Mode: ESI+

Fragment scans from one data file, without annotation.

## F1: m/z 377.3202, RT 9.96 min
69.070 = 100%; 157.101 = 37%; 377.320 = 90%

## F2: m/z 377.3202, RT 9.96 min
69.070 = 100%; 377.320 = 79%

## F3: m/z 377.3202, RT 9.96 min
69.070 = 87%; 377.320 = 100%

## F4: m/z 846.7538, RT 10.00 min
846.754 = 100%

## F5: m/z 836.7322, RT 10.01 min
836.732 = 100%

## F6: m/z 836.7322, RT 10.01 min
547.472 = 100%

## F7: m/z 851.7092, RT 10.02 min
851.709 = 100%

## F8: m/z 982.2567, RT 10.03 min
982.257 = 100%

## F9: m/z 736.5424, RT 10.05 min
81.839 = 5%; 736.542 = 100%

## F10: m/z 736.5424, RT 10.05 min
736.542 = 100%

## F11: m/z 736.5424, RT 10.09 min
81.839 = 5%; 465.393 = 15%; 575.505 = 5%; 736.537 = 100%

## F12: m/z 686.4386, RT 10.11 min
81.045 = 18%; 144.982 = 73%; 146.980 = 33%; 202.078 = 60%; 663.454 = 74%; 664.457 = 34%; 680.480 = 100%; 681.483 = 46%; 682.486 = 11%; 686.439 = 34%

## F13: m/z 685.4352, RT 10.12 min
76.160 = 5%; 685.435 = 100%

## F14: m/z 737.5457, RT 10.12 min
736.542 = 100%; 737.546 = 51%

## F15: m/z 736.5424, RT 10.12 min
465.394 = 100%; 547.473 = 29%

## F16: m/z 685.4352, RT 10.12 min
76.160 = 5%; 685.435 = 100%

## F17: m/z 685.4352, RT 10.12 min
76.160 = 5%; 685.435 = 100%

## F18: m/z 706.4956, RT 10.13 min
439.203 = 25%; 495.266 = 31%; 607.391 = 33%; 663.454 = 100%; 706.501 = 24%

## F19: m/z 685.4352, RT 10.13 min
76.160 = 5%; 685.436 = 100%

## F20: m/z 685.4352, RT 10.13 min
76.160 = 5%; 685.435 = 100%

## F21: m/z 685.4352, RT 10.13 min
76.160 = 5%; 685.436 = 100%

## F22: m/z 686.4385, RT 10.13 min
76.272 = 5%; 686.438 = 100%

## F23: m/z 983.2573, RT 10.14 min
982.257 = 100%; 983.257 = 93%

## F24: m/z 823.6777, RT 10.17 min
823.678 = 100%

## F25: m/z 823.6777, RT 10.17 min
823.678 = 100%

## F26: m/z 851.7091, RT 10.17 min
851.709 = 100%

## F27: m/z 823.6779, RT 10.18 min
91.521 = 5%; 823.678 = 100%

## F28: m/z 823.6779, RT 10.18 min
91.521 = 5%; 823.679 = 100%

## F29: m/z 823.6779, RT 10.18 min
755.539 = 8%; 823.679 = 100%

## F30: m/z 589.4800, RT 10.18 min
65.498 = 5%; 589.480 = 100%

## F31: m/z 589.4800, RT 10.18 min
65.498 = 5%; 589.480 = 100%

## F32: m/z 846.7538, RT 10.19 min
846.754 = 100%

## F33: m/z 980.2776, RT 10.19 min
980.278 = 100%

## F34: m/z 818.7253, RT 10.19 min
547.472 = 100%

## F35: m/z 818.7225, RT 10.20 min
818.723 = 100%

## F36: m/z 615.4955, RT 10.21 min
68.389 = 5%; 615.496 = 100%

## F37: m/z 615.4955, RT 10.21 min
68.389 = 5%; 615.495 = 100%

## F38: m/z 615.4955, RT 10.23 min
68.389 = 5%; 615.496 = 100%

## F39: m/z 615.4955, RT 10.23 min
615.493 = 100%

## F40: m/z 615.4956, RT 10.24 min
68.389 = 5%; 615.496 = 100%

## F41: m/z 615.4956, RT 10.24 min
68.389 = 5%; 615.495 = 100%

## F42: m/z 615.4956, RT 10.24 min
68.389 = 5%; 615.494 = 100%

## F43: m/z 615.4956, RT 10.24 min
68.389 = 5%; 615.496 = 100%

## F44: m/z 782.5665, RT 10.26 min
782.567 = 100%

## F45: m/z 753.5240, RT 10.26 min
752.519 = 100%; 753.524 = 57%

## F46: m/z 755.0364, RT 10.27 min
754.029 = 21%; 755.036 = 100%

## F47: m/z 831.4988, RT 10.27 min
831.499 = 100%

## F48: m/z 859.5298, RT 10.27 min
283.019 = 55%; 577.519 = 8%; 599.500 = 4%; 859.523 = 100%

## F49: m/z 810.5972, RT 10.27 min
86.096 = 6%; 90.068 = 5%; 146.982 = 14%; 550.491 = 16%; 627.532 = 8%; 751.525 = 18%; 810.598 = 100%

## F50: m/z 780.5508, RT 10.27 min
780.551 = 100%

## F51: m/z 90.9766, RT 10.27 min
90.977 = 100%

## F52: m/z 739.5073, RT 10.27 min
738.504 = 100%; 739.507 = 44%

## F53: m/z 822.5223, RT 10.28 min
822.522 = 100%

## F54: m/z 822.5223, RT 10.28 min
146.982 = 16%; 695.462 = 15%; 754.535 = 100%; 755.538 = 8%; 822.522 = 61%

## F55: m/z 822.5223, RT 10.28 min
754.535 = 100%; 822.522 = 53%

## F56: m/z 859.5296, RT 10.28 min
283.019 = 100%; 859.530 = 64%

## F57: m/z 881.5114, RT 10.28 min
124.938 = 8%; 286.990 = 57%; 881.512 = 100%

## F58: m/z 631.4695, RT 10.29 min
70.164 = 5%; 631.470 = 100%

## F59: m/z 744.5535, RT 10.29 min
603.535 = 100%; 604.538 = 8%; 744.552 = 37%

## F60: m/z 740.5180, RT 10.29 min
740.519 = 100%

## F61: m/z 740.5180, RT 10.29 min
120.966 = 10%; 164.008 = 14%; 599.494 = 7%; 697.470 = 10%; 740.514 = 100%

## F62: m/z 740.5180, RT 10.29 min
164.008 = 19%; 740.519 = 100%

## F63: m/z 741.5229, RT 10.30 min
740.519 = 100%; 741.523 = 45%

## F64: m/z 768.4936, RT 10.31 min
768.493 = 100%

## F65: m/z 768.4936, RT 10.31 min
86.096 = 67%; 162.956 = 36%; 709.419 = 100%; 768.499 = 90%

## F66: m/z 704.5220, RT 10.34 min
704.522 = 100%

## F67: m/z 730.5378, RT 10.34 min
730.538 = 100%

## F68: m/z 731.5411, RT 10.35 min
730.538 = 100%; 731.541 = 46%

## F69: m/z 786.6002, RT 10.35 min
786.600 = 100%

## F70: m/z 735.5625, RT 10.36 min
732.554 = 100%; 733.557 = 46%; 735.563 = 2%

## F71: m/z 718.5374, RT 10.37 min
718.538 = 100%

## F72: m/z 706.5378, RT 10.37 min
706.538 = 100%

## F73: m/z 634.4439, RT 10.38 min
634.444 = 100%

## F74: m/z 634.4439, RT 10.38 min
493.425 = 100%; 634.444 = 22%

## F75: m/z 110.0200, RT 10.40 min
88.509 = 3%; 89.507 = 40%; 90.507 = 13%; 91.505 = 4%; 97.514 = 4%; 98.512 = 68%; 99.512 = 28%; 100.510 = 10%; 110.020 = 100%

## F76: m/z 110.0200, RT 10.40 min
42.034 = 17%; 77.999 = 42%; 87.004 = 100%; 88.004 = 14%; 90.009 = 3%; 96.009 = 3%; 97.010 = 3%; 98.014 = 4%; 99.013 = 5%; 110.020 = 34%

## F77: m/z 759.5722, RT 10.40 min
758.569 = 100%; 759.572 = 48%

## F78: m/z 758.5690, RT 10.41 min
758.569 = 100%

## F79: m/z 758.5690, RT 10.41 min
184.073 = 100%; 758.569 = 76%

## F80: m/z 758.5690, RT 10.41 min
184.073 = 24%; 758.576 = 100%

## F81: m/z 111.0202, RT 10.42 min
42.034 = 19%; 77.999 = 21%; 78.999 = 11%; 87.004 = 35%; 88.004 = 83%; 90.008 = 46%; 97.010 = 18%; 99.013 = 57%; 100.014 = 13%; 111.020 = 100%

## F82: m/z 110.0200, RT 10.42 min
42.034 = 14%; 68.993 = 5%; 77.999 = 42%; 87.004 = 100%; 88.004 = 12%; 89.008 = 4%; 90.008 = 7%; 98.014 = 6%; 99.013 = 9%; 110.020 = 96%

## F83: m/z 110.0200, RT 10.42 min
42.034 = 12%; 68.993 = 5%; 77.999 = 42%; 87.004 = 100%; 88.004 = 6%; 89.008 = 5%; 90.008 = 8%; 98.014 = 6%; 99.013 = 8%; 110.020 = 83%

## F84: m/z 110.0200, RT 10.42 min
42.034 = 14%; 68.993 = 6%; 77.999 = 45%; 87.004 = 100%; 88.004 = 5%; 89.008 = 4%; 90.008 = 7%; 98.014 = 6%; 99.013 = 10%; 110.020 = 97%

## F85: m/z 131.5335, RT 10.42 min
42.034 = 4%; 78.999 = 5%; 86.096 = 5%; 88.004 = 28%; 89.002 = 5%; 97.009 = 5%; 100.014 = 5%; 111.020 = 100%; 112.018 = 18%; 115.964 = 4%

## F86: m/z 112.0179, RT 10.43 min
42.034 = 9%; 79.997 = 10%; 88.004 = 10%; 89.002 = 70%; 98.007 = 20%; 100.014 = 25%; 101.011 = 15%; 112.018 = 100%

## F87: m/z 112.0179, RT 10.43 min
89.002 = 46%; 100.510 = 99%; 112.018 = 100%

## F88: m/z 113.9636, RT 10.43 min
102.508 = 100%

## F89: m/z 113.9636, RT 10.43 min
113.517 = 100%; 114.091 = 85%

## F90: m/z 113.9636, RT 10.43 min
102.509 = 100%

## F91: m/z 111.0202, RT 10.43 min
42.034 = 11%; 78.999 = 8%; 87.004 = 9%; 88.004 = 80%; 89.002 = 6%; 90.008 = 13%; 97.009 = 20%; 99.013 = 20%; 100.014 = 12%; 111.020 = 100%

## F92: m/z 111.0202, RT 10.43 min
42.034 = 13%; 78.999 = 12%; 87.004 = 18%; 88.004 = 89%; 89.002 = 7%; 90.008 = 23%; 97.009 = 25%; 99.013 = 34%; 100.014 = 13%; 111.020 = 100%

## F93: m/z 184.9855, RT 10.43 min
161.970 = 94%; 184.986 = 100%

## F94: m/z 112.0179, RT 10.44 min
109.022 = 5%; 110.020 = 100%; 112.018 = 64%

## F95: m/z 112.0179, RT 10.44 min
42.034 = 11%; 79.997 = 9%; 88.004 = 11%; 89.002 = 91%; 98.007 = 26%; 100.014 = 30%; 101.011 = 15%; 112.018 = 100%

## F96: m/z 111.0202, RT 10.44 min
42.034 = 14%; 78.999 = 10%; 87.004 = 16%; 88.004 = 89%; 89.002 = 7%; 90.008 = 19%; 97.009 = 22%; 99.013 = 26%; 100.014 = 12%; 111.020 = 100%

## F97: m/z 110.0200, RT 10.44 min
42.034 = 14%; 68.993 = 6%; 77.999 = 46%; 87.004 = 100%; 88.004 = 10%; 89.008 = 4%; 90.008 = 8%; 98.014 = 5%; 99.013 = 8%; 110.020 = 86%

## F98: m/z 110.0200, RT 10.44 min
42.034 = 13%; 68.993 = 5%; 77.999 = 38%; 87.004 = 100%; 88.004 = 9%; 89.008 = 4%; 90.008 = 7%; 98.014 = 6%; 99.013 = 9%; 110.020 = 80%

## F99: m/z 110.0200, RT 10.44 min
42.034 = 14%; 68.993 = 6%; 77.999 = 39%; 87.004 = 100%; 88.004 = 11%; 89.008 = 4%; 90.008 = 7%; 98.014 = 6%; 99.013 = 10%; 110.020 = 99%

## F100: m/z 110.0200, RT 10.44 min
42.034 = 13%; 68.993 = 5%; 77.999 = 44%; 87.004 = 100%; 88.004 = 4%; 89.008 = 5%; 90.008 = 8%; 98.014 = 6%; 99.013 = 10%; 110.020 = 81%
